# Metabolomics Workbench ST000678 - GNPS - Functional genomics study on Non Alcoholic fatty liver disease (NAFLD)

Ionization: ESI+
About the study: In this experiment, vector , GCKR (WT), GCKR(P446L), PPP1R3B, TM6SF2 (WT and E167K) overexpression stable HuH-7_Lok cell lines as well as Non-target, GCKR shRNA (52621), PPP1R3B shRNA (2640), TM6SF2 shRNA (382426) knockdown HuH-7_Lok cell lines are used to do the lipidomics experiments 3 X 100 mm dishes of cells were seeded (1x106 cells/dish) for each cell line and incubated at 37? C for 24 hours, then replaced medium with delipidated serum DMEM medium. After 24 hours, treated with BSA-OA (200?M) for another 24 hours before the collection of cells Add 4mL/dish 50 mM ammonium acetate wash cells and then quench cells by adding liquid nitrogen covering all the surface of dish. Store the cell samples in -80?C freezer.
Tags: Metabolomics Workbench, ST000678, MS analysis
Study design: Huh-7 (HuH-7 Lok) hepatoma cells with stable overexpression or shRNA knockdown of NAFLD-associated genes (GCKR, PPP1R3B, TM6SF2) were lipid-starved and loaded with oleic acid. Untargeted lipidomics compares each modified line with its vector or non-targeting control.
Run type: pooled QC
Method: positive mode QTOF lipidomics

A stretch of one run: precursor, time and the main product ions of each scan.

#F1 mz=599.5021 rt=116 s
++++ 60-100% | 319.1948
+++ 25-60% | 599.4948
++ 5-25% | 470.2286 526.2845
+ 0-5% | 59.0629 219.1767 512.3607

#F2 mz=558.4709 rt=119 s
++++ 60-100% | 281.2473
+++ 25-60% | 317.2688 523.4411 541.4472 558.4651
++ 5-25% | 207.1765 245.2277 253.2466 263.2354 299.2575 505.4224 540.3079 541.3107
+ 0-5% | 129.0517 153.1292 165.1639 189.1661 225.1837 377.3749 417.2868 469.4008 532.3487

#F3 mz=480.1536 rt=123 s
++++ 60-100% | 223.0639 281.0509 463.1300
+++ 25-60% | 207.0320 297.0831 355.0712 371.1008
++ 5-25% | 149.0441 167.0546 265.0210 266.9975 339.2860 341.0152 429.0862 445.1180 480.1558
+ 0-5% | 241.0730 462.2960

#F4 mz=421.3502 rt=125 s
++++ 60-100% | 239.1507 320.1979 403.3539
+++ 25-60% | 59.0629 133.0838 257.0017 314.0089 338.9754 361.1524 361.2745 389.2927
++ 5-25% | 81.0733 143.1549 250.0856 262.9749 320.2275 353.3176 372.2824 375.3209 403.3148 404.3126
+ 0-5% | 338.9508

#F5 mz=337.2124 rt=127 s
++++ 60-100% | 59.0628 337.2141
++ 5-25% | 319.1988
+ 0-5% | 279.0850

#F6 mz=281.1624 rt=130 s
++++ 60-100% | 150.0268 151.0296
+++ 25-60% | 149.0234 281.1648
++ 5-25% | 122.0312 205.0851 206.0912 207.0911
+ 0-5% | 161.1412 263.2397

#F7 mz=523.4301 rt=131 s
++++ 60-100% | 505.4294 523.4247
+++ 25-60% | 184.0711 505.4497
++ 5-25% | 59.0652 185.0738 365.2678 469.3970 487.4210 505.3606 521.7213
+ 0-5% | 103.1288 104.1094 121.1014 337.2806 342.0187 391.3895 407.3690 459.4090 506.3680

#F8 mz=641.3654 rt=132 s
++++ 60-100% | 641.3646
+++ 25-60% | 111.0921
++ 5-25% | 301.1383 581.2364 606.4572
+ 0-5% | 493.2214 560.4644 578.4937 581.2755 581.3079 605.2268 624.4820

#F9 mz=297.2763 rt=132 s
++++ 60-100% | 149.0233 150.0260
+++ 25-60% | 280.1640 297.2796
++ 5-25% | 205.0901 206.0898 281.0555
+ 0-5% | 109.0989 121.0326 279.1287

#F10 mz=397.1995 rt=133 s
++++ 60-100% | 296.1957 397.2029
++ 5-25% | 119.0854 135.0833 197.1331 263.1226 295.1938 296.2328 337.2286 356.2119 356.2278 365.3048 380.3131 380.3686
+ 0-5% | 133.0680 199.1120 207.1013 263.1331 295.2089 295.2435 355.2083 356.2612

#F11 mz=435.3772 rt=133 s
++++ 60-100% | 435.3789
++ 5-25% | 59.0634
+ 0-5% | 95.0873 164.1562 279.2289 347.2815 352.2043 371.3272 377.1957 381.3042 381.3243 389.3470 399.3241 399.3473 417.3333 417.3566

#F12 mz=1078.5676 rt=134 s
++++ 60-100% | 531.2771 546.3558 547.3588 1078.5829
+++ 25-60% | 548.3019 548.3582
++ 5-25% | 487.2765 589.3087
+ 0-5% | 119.0897

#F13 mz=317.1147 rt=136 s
++++ 60-100% | 317.1155
++ 5-25% | 250.2186 255.2274 256.9677 268.2358 299.2470 300.2940
+ 0-5% | 55.0602 69.0734 83.0809 97.0985 163.1532 254.2587 263.2331 281.2419 281.2556 300.2533

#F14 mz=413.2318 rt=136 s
++++ 60-100% | 295.1929
+++ 25-60% | 396.3541 413.2297
++ 5-25% | 59.0621 279.1175 301.1377 353.1313 353.1552 353.2378 353.2534 355.2819 372.2192 395.3558 396.2768 396.3892
+ 0-5% | 119.0863 129.0571

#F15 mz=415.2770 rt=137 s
++++ 60-100% | 295.1933
+++ 25-60% | 415.2764
++ 5-25% | 119.0849 355.2153
+ 0-5% | 313.2032 355.2451

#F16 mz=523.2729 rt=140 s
++++ 60-100% | 523.2751
+++ 25-60% | 505.4281 506.3559
++ 5-25% | 59.0633 104.1066 184.0721 506.3801 506.4121
+ 0-5% | 121.0975 124.9965 184.0864 185.0786 341.3049 367.3003 463.2906 469.3981 487.3979 487.4173 487.4392 505.3360

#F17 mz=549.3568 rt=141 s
++++ 60-100% | 549.3632
+++ 25-60% | 490.2878 532.2743
++ 5-25% | 119.0875 489.2872
+ 0-5% | 104.1077 120.0900 307.1094 383.1305 398.1965 398.2190 411.1893 412.1893 487.2708 531.4276

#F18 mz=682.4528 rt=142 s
++++ 60-100% | 554.3347 622.3381
+++ 25-60% | 682.4590
++ 5-25% | 104.1084 543.3287 562.3211 605.1877 620.2644
+ 0-5% | 262.0852 546.3455 546.3653

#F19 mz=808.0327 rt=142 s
++++ 60-100% | 546.3528
+++ 25-60% | 808.0342
++ 5-25% | 487.2783

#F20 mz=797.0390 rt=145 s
++++ 60-100% | 524.3705 546.3489
+++ 25-60% | 797.0352
++ 5-25% | 487.2779
+ 0-5% | 184.0732 506.3599

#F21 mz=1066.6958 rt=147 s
++++ 60-100% | 546.3535
++ 5-25% | 524.3846 547.3647 1006.6022
+ 0-5% | 487.2822 1043.6110

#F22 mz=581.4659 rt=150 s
++++ 60-100% | 525.1801
+++ 25-60% | 337.0223 370.3521 393.0823 521.2728
++ 5-25% | 59.0623 239.0461 295.1077 301.1428 302.1464 303.1462 369.3470 459.2202 460.2185 469.1145 521.1660 523.3639 524.3683 545.4365
+ 0-5% | 521.3657 563.3974 563.4763

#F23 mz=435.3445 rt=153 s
++++ 60-100% | 435.3487
++ 5-25% | 239.1454 400.3181 417.3373
+ 0-5% | 399.3148

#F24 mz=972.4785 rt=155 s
++++ 60-100% | 637.3046
+++ 25-60% | 654.3317 972.4803
++ 5-25% | 581.2432 638.3110
+ 0-5% | 525.1799

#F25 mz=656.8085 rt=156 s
++++ 60-100% | 637.3027 639.3109
+++ 25-60% | 581.2408 583.2488
++ 5-25% | 525.1779 527.1818 582.2443 640.3115 654.3317 656.8074
+ 0-5% | 526.1882 638.3105

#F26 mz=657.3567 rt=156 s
++++ 60-100% | 640.3146
+++ 25-60% | 584.2488
++ 5-25% | 581.2402 583.2475 637.3049 638.3102 639.3127
+ 0-5% | 527.1890 528.1877 582.2458

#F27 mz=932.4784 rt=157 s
++++ 60-100% | 637.3033
+++ 25-60% | 654.3313
++ 5-25% | 581.2409 932.4808

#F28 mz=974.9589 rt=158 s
++++ 60-100% | 637.3033 659.2852 974.9564
++ 5-25% | 581.2411 638.3067 639.3075 654.3282
+ 0-5% | 640.3127 655.3381 660.2874 966.4417

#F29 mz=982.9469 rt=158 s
++++ 60-100% | 637.3040 675.2550
+++ 25-60% | 982.9470
++ 5-25% | 581.2456 654.3321
+ 0-5% | 659.2727

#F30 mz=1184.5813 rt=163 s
++++ 60-100% | 531.2731 1184.5972
++ 5-25% | 397.2013 548.2993 637.3029 654.3261

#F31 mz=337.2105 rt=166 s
++++ 60-100% | 59.0634 337.2129
+ 0-5% | 279.0944

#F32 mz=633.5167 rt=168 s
++++ 60-100% | 633.5158
++ 5-25% | 59.0641
+ 0-5% | 101.1085 102.1269 102.1365 103.0885 103.1303 119.0913 219.1458 301.1404 335.1792 335.2218 353.1988 355.2233 531.2650 532.2786 534.2734 615.5148 616.1750 616.2126 631.3323

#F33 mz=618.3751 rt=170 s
++++ 60-100% | 618.3738
++ 5-25% | 88.1134 339.2552
+ 0-5% | 88.0765 119.0834 184.0727 337.2318 338.2314 340.2512 501.3003 531.2622 531.2840 531.3085 560.3553 616.5000

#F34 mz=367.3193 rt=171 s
++++ 60-100% | 88.1127
+++ 25-60% | 89.1165 367.3219
++ 5-25% | 335.2972 349.3114
+ 0-5% | 89.0732 163.1504 280.0891 301.1457 317.2747 322.3079 349.3359

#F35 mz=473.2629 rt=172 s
++++ 60-100% | 473.2644
++ 5-25% | 59.0620
+ 0-5% | 83.0877 88.1161 101.0605 167.0704 195.0737 301.1322 378.3538 413.2671 424.1360 438.3694 455.2693

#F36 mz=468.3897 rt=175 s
++++ 60-100% | 415.3585 433.3643 468.3907
+++ 25-60% | 405.3712 450.3290 451.3757
++ 5-25% | 88.1132 283.1786 294.3155 295.3258 296.3251 314.3400 369.3553 387.3608 397.3543 425.3036
+ 0-5% | 133.0909 163.1522 177.1083 307.2611 314.3210 466.8443

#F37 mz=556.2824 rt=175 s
++++ 60-100% | 373.0988 539.2560
+++ 25-60% | 357.0691
++ 5-25% | 159.0801 207.0320 223.0638 225.0625 266.9986 268.9971 281.0506 283.0511 355.0695 356.0741 371.1032 372.1022 483.1953 521.1371 539.1441 556.2801
+ 0-5% | 224.0661 267.9982 282.0514

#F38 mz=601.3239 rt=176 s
++++ 60-100% | 601.3212
+++ 25-60% | 71.0625
++ 5-25% | 199.0178 301.1361 321.2513 416.2694 416.3695 481.2209 541.2479 541.2682 541.3370 541.3518 543.1860 566.4339 583.3941 583.4506 583.4799 584.3859 584.4548 599.5975
+ 0-5% | 584.3473 584.4121

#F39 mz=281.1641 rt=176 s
++++ 60-100% | 149.0242 150.0266 151.0280
+++ 25-60% | 281.1654
++ 5-25% | 121.0279 205.0923 206.0888 207.0912 245.2223 248.9898
+ 0-5% | 122.0344 123.0316 127.0870 239.1539 263.2325

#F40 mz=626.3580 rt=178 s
++++ 60-100% | 626.3572
++ 5-25% | 88.1121
+ 0-5% | 519.0999 591.4547 591.4692 591.5079 609.3602 609.3888 609.4943

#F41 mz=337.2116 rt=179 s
++++ 60-100% | 59.0626
+++ 25-60% | 337.2117
++ 5-25% | 319.3015
+ 0-5% | 295.2527

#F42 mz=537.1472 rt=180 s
++++ 60-100% | 355.0687 371.1006
++ 5-25% | 73.0486 207.0328 223.0624 265.0266 266.9932 281.0434 281.0540
+ 0-5% | 267.0108 269.1432

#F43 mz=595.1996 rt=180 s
++++ 60-100% | 595.2044
++ 5-25% | 59.0617 560.4625 577.4888 578.4734
+ 0-5% | 279.2297 281.2569 317.1064 317.1248 392.3695 405.3756 463.3620 559.4605 559.4867 560.4801 560.5059 593.2928

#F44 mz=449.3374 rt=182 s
++++ 60-100% | 59.0633
+++ 25-60% | 431.3848
++ 5-25% | 171.1547 348.2097 431.3599

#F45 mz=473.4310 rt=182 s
++++ 60-100% | 88.1125 473.4304
++ 5-25% | 59.0633
+ 0-5% | 88.0767

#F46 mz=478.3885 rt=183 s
++++ 60-100% | 88.1135
++ 5-25% | 419.3180 443.3419 461.2646 461.4098

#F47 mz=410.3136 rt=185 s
++++ 60-100% | 393.3314 410.3182
+++ 25-60% | 132.1394 221.1721 223.1709 250.1717 251.1831 393.3143
++ 5-25% | 168.0375 252.1812 357.2824 392.3639 393.2814
+ 0-5% | 206.1543

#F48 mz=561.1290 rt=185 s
++++ 60-100% | 561.1279
++ 5-25% | 500.9663
+ 0-5% | 360.0540

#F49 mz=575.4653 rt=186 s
++++ 60-100% | 575.4638
+++ 25-60% | 557.4578
++ 5-25% | 149.0236 205.0886 279.1576 280.1651 403.3519 539.4373
+ 0-5% | 133.0977 150.0249 206.0820 265.2187 297.2007 327.2414 389.3433 403.3343 445.3607 447.3601 475.3609 511.4391 515.3384 557.4952

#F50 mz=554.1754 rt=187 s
++++ 60-100% | 355.0689 371.1011
+++ 25-60% | 554.1763
++ 5-25% | 207.0330 223.0628 266.9968 281.0513 297.0814 537.1434
+ 0-5% | 519.1380

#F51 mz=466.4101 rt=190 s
++++ 60-100% | 449.3807 466.4053
++ 5-25% | 239.1480 403.3575 406.2328 431.3487
+ 0-5% | 89.0606 133.0877 413.3378 431.2577 449.2595

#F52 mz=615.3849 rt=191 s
++++ 60-100% | 615.3778
+++ 25-60% | 580.4974
++ 5-25% | 264.2383 281.2472 282.2497 317.2711 318.2694 562.4900 598.5107
+ 0-5% | 173.1232 199.0232 245.2244 263.2389 299.2569 300.2601 438.3680 439.3545 497.2701 526.4547 564.0813 580.0911 598.5613

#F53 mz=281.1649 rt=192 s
++++ 60-100% | 150.0264 151.0278
+++ 25-60% | 149.0231 281.1660
++ 5-25% | 123.0329 206.0913 207.0910
+ 0-5% | 121.0268 122.0320 205.0827

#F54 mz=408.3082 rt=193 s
++++ 60-100% | 221.1745 250.1771 408.3072
+++ 25-60% | 266.1725 362.3034
++ 5-25% | 81.0196 94.0259 149.0220 178.1198 192.1375 206.1509 220.1657 248.1605 249.1697 278.2092 294.1717 391.2855
+ 0-5% | 136.0716 150.0879 164.1045 249.2039 367.2793

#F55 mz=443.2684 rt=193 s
++++ 60-100% | 323.2250 443.2673
+++ 25-60% | 309.2096 383.2422
+ 0-5% | 324.2263 341.2374

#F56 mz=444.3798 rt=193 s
++++ 60-100% | 444.3776
+++ 25-60% | 59.0630
++ 5-25% | 310.2152 323.2239 324.2289
+ 0-5% | 309.2075 363.2922 377.3127 381.3643 383.2505 384.2450 384.2832 395.3334 409.3605 409.3721 427.3497 427.3790

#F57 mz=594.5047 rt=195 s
++++ 60-100% | 559.4683
+++ 25-60% | 577.4815 594.4977
++ 5-25% | 391.3549 405.3705 461.3563 523.4433 541.4635
+ 0-5% | 184.0745 279.2238 443.3826

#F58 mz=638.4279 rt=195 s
++++ 60-100% | 638.4267
++ 5-25% | 59.0630 582.2640
+ 0-5% | 448.9596 464.9827 518.1983 526.1517 526.1862 527.0056 543.0227 543.0490 578.3519 578.4337 582.2300 593.3647 603.0823 603.1603 621.0667 621.3164 621.3566 621.3745 636.3655

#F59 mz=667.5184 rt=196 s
++++ 60-100% | 667.5161
++ 5-25% | 309.2110 323.2249 607.4977
+ 0-5% | 301.1408 370.3564 383.2506 607.3730 607.4086

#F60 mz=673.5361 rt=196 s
++++ 60-100% | 329.2416 673.5314
++ 5-25% | 367.2805 389.2573 613.4984
+ 0-5% | 613.4088 631.5077

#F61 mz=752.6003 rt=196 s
++++ 60-100% | 408.3082 752.6075
+++ 25-60% | 221.1766
++ 5-25% | 184.0740 250.1731 250.1908 266.1729 362.3039 367.2802 679.3900 692.4838 692.5302 693.3959
+ 0-5% | 81.0198 206.1536 220.1729 222.1816 249.1703

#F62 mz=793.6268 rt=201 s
++++ 60-100% | 408.3083
+++ 25-60% | 184.0710 221.1728 250.1781 733.3573 733.3922 775.5518 793.6309
++ 5-25% | 59.0627 186.0749 250.1901 391.2782 393.3104 403.3235 673.4125 689.4661 689.5071 730.4373 731.3334 733.4823 734.4304 776.4332

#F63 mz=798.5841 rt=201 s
++++ 60-100% | 391.2834
+++ 25-60% | 408.3060
++ 5-25% | 149.0224 221.1743 250.1764 261.1451 279.1546 413.2664 780.5533
+ 0-5% | 167.0353 266.1747
